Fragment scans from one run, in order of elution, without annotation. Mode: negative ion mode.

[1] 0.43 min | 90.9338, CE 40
90.9339 | 25
89.0247 | 100
88.9883 | 49
60.9930 | 70

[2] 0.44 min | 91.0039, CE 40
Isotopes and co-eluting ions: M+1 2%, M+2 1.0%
89.0247 | 100
88.9883 | 35
60.9930 | 85

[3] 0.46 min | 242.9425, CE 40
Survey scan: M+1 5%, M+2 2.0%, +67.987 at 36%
189.0076 | 2
174.9555 | 24
148.9652 | 1
147.9644 | 2
146.9608 | 100
118.9659 | 7
78.9591 | 4

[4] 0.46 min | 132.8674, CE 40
132.8675 | 100
115.9205 | 3
87.0452 | 1

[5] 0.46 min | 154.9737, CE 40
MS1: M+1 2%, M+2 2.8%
154.9738 | 8
111.9877 | 1
110.9844 | 100
110.9107 | 1
108.9887 | 9
96.9702 | 1
89.0246 | 1
88.9883 | 1
66.9943 | 26
64.9986 | 4

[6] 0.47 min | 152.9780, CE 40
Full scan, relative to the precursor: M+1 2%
152.9777 | 3
122.8940 | 1
110.9844 | 100
108.9887 | 40
103.9205 | 1
96.9702 | 1
66.9943 | 23
64.9986 | 10

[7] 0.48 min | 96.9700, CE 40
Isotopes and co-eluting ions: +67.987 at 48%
96.9700 | 21
78.9591 | 100

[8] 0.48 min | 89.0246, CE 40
89.0246 | 100
66.9192 | 7
60.9929 | 38

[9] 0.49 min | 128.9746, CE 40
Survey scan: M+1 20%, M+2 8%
128.9747 | 16
126.9049 | 20
116.9472 | 3
115.9206 | 3
102.9891 | 2
99.9262 | 6
98.9848 | 2
86.0616 | 1
85.0296 | 1
84.9853 | 100
83.0505 | 3
82.9896 | 20
61.9880 | 25

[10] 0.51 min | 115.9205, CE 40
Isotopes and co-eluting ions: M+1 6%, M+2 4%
115.9206 | 27
102.9890 | 1
100.9260 | 2
99.9263 | 100
97.9317 | 3
86.9943 | 1
73.0295 | 5
72.0455 | 1
71.0503 | 2
59.0137 | 6

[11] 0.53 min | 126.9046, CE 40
126.9047 | 100
116.9472 | 1
107.9320 | 1
98.9849 | 5
84.9853 | 24
83.0505 | 8
82.9895 | 84
80.9940 | 3

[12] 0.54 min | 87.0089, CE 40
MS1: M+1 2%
87.0089 | 100
80.0504 | 10
60.9927 | 92
59.0133 | 10

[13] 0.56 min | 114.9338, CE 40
114.9337 | 87
99.9263 | 94
97.9315 | 8
84.9908 | 7
71.0501 | 7
68.9955 | 100
55.0149 | 6

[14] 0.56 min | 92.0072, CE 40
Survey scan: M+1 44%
75.4332 | 86
68.8281 | 100
59.5207 | 91
57.9464 | 75

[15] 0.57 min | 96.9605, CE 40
96.9605 | 41
79.9573 | 1
78.9591 | 100

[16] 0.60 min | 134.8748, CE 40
132.8676 | 100
122.8939 | 3
115.9205 | 4
92.9204 | 6
87.0092 | 4

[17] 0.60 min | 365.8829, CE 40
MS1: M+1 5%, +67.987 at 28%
266.8149 | 8
185.9214 | 10
179.9365 | 25
174.9552 | 36
152.9777 | 10
146.9608 | 95
123.9462 | 14
119.9143 | 8
115.9206 | 9
103.9206 | 100
103.8886 | 6
100.9805 | 8
99.9261 | 8
88.9108 | 6
87.9256 | 55

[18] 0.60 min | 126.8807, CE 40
126.8808 | 15
122.8940 | 2
114.9512 | 2
107.9319 | 2
98.9847 | 5
85.0294 | 1
84.9853 | 7
83.0503 | 9
82.9895 | 100
80.9940 | 5

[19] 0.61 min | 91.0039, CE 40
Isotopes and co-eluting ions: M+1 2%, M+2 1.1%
89.0247 | 100
88.9882 | 29
60.9930 | 85

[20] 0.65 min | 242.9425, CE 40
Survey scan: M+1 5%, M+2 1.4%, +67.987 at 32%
189.0075 | 2
175.9592 | 1
174.9555 | 22
147.9642 | 3
146.9607 | 100
118.9659 | 7
78.9590 | 4

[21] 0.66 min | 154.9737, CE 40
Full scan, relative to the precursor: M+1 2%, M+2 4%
154.9737 | 9
111.9878 | 2
110.9844 | 100
108.9887 | 11
89.0247 | 1
88.9881 | 2
66.9943 | 27
64.9986 | 5

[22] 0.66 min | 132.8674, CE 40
132.8675 | 100
115.9204 | 2

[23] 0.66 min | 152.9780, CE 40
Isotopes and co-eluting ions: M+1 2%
152.9782 | 3
122.8937 | 1
114.9513 | 1
110.9844 | 100
108.9887 | 46
96.9892 | 1
66.9943 | 23
64.9986 | 15

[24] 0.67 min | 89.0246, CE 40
89.0247 | 100
60.9927 | 79
60.1428 | 7
51.3775 | 6

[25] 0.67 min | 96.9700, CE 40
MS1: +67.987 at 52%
96.9700 | 20
78.9591 | 100

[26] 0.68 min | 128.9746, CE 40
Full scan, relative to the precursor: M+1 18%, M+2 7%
128.9747 | 17
126.9788 | 1
126.9048 | 22
116.9470 | 2
115.9208 | 1
102.9891 | 3
99.9263 | 6
84.9853 | 100
83.0505 | 3
82.9896 | 18
61.9881 | 22

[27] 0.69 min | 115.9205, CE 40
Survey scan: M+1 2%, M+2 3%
115.9206 | 47
102.9891 | 11
100.9261 | 3
99.9263 | 100
97.9323 | 2
97.8718 | 1
96.9000 | 1
86.9939 | 2
73.0293 | 4
71.0502 | 3
70.9987 | 2
59.0134 | 4

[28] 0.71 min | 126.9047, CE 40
126.9047 | 100
124.8912 | 1
122.8938 | 3
114.9517 | 1
99.0461 | 1
98.9850 | 4
84.9852 | 18
83.0502 | 7
82.9895 | 77
80.9941 | 4

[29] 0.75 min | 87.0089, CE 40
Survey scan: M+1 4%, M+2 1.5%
87.0088 | 100
84.9853 | 16
77.0011 | 10
60.9928 | 88

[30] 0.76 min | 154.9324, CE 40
152.9784 | 1
111.9877 | 1
110.9844 | 100
108.9888 | 15
66.9943 | 24
64.9986 | 7

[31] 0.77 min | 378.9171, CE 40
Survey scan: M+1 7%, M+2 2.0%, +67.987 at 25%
189.0078 | 2
175.9587 | 4
174.9556 | 100
160.9752 | 2
159.9787 | 3
158.9781 | 22
147.9644 | 2
146.9608 | 57
131.9841 | 2
130.9834 | 12
114.9886 | 3

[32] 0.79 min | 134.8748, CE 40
107.0364 | 31
93.0352 | 29
92.0511 | 100
87.0090 | 45

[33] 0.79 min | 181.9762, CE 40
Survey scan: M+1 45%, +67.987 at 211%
136.9832 | 37
114.9895 | 1
113.9890 | 1
112.9857 | 100
103.9208 | 1
92.9942 | 32
87.9257 | 1
84.9910 | 3

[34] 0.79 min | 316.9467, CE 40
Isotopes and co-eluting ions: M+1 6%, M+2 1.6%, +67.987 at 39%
113.9889 | 2
112.9857 | 100

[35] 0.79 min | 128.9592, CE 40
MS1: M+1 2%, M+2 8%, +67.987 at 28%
126.9791 | 3
126.9047 | 2
105.8639 | 2
99.8620 | 2
87.0455 | 2
84.9853 | 100
83.0504 | 2
82.9896 | 44
61.9880 | 24

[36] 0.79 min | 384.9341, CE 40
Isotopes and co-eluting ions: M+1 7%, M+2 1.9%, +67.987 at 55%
113.9889 | 3
112.9857 | 100

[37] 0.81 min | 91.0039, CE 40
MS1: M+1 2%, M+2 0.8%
89.0248 | 100
78.3314 | 18
78.1110 | 17
72.8709 | 19
69.2002 | 20
52.7861 | 18
51.5102 | 16

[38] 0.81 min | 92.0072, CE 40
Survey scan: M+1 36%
78.8863 | 100
67.2167 | 92
57.2918 | 97

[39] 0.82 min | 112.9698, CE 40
91.9642 | 12
84.9908 | 100
68.9958 | 19
59.0069 | 11

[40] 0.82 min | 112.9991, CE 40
101.7710 | 13
84.9909 | 100
70.4599 | 12
68.9958 | 78
57.4830 | 9
52.6377 | 11
52.3423 | 10
51.8509 | 12
50.1516 | 9

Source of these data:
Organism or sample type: Caenorhabditis elegans
Run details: method: negative mode; fraction: 4-4.5 min; treatment: heat shock; fractionation: fraction 4-4.5 min
Dataset: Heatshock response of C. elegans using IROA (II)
